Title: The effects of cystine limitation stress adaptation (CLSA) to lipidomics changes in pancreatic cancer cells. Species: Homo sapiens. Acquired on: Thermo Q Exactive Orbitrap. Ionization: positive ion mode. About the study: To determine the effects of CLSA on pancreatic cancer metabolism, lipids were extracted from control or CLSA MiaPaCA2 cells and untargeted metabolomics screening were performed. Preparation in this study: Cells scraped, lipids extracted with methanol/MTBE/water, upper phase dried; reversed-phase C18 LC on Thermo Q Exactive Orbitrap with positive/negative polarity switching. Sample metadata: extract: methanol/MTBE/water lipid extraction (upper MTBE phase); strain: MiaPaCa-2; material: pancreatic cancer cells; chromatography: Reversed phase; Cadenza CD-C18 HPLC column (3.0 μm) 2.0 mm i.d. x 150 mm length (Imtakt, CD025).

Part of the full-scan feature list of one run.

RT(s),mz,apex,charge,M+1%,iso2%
6,144.175,4.3e6,-,-,-
20,144.175,4.4e6,-,-,-
23,491.304,3.7e5,-,-,-
27,194.154,5.7e5,-,-,-
28,144.175,4.8e6,-,-,-
28,159.194,5.6e5,-,-,-
34,522.364,3.5e5,-,-,-
34,495.299,3.4e5,-,-,-
36,494.333,5.7e5,-,-,-
36,277.180,4.9e5,-,-,-
36,231.123,3.4e5,-,-,-
44,239.128,3.8e5,-,-,-
48,299.149,3.6e5,-,-,-
50,144.175,4.4e6,-,-,-
58,444.332,4.1e5,-,-,-
61,172.206,3.1e6,-,-,-
61,163.133,3.6e5,-,-,-
61,580.333,3.5e5,-,-,-
69,375.294,3.7e5,-,-,-
74,248.186,4.1e5,-,-,-
74,253.143,3.6e5,-,-,-
74,182.985,3.4e5,-,-,-
79,144.175,4.7e6,-,-,-
83,442.316,3.6e5,-,-,-
85,437.294,3.5e5,-,-,-
86,249.153,3.4e5,-,-,-
90,364.257,3.8e5,-,-,-
93,184.986,2.1e6,-,-,-
93,144.982,3.8e5,-,-,-
108,384.772,1.8e6,-,-,-
112,476.307,5.2e6,-,-,-
112,159.028,5.2e6,-,-,-
112,219.113,5.1e6,1,14,-
112,272.185,5.0e6,-,-,-
112,266.165,5.0e6,-,-,-
112,170.081,4.3e6,-,-,-
112,157.170,4.2e6,-,-,-
112,256.175,3.9e6,-,-,-
112,314.092,3.5e6,-,-,-
112,195.123,3.4e6,-,-,-
112,599.391,3.0e6,1,58,-
112,383.167,3.0e6,-,-,-
112,327.141,2.3e6,-,-,-
112,311.146,2.3e6,-,-,-
112,299.244,2.2e6,-,-,-
112,148.043,2.2e6,-,-,-
112,189.135,1.8e6,-,-,-
112,200.176,1.8e6,-,-,-
112,339.141,1.5e6,-,-,-
112,367.173,1.4e6,-,-,-
112,158.154,1.4e6,-,-,-
112,441.209,1.3e6,-,-,-
112,323.147,1.1e6,-,-,-
112,457.205,7.0e5,-,-,-
115,298.097,5.7e6,-,-,-
115,235.098,3.9e6,-,-,-
115,333.181,3.2e6,-,-,-
115,157.083,3.1e6,-,-,-
115,244.154,3.0e6,-,-,-
115,188.176,3.0e6,-,-,-
115,312.138,2.2e6,-,-,-
115,180.102,2.0e6,-,-,-
115,251.125,1.9e6,-,-,-
115,151.096,1.8e6,-,-,-
115,267.121,1.6e6,-,-,-
115,216.123,1.5e6,-,-,-
115,272.149,1.4e6,-,-,-
115,289.163,1.4e6,-,-,-
115,416.228,1.4e6,-,-,-
115,271.115,1.4e6,-,-,-
115,293.136,1.3e6,-,-,-
115,237.110,1.1e6,-,-,-
115,341.157,1.1e6,-,-,-
115,253.105,1.1e6,-,-,-
115,168.123,9.5e5,-,-,-
115,328.147,8.7e5,-,-,-
115,186.113,7.7e5,-,-,-
115,174.113,6.0e5,-,-,-
115,199.181,5.8e5,-,-,-
117,218.139,5.0e6,-,-,-
117,430.244,4.3e6,-,-,-
117,267.157,4.1e6,-,-,-
117,246.170,3.7e6,-,-,-
117,288.180,3.5e6,-,-,-
117,262.165,3.1e6,-,-,-
117,169.086,3.0e6,-,-,-
117,258.170,2.9e6,-,-,-
117,356.279,2.5e6,-,-,-
117,193.144,2.3e6,-,-,-
117,300.180,2.3e6,-,-,-
117,183.102,2.2e6,-,-,-
117,188.128,2.1e6,-,-,-
117,260.149,2.1e6,-,-,-
117,269.136,2.0e6,-,-,-
117,230.139,1.9e6,-,-,-
117,211.133,1.8e6,-,-,-
117,153.091,1.8e6,-,-,-
117,201.113,1.7e6,-,-,-
117,149.060,1.7e6,-,-,-
117,167.107,1.7e6,-,-,-
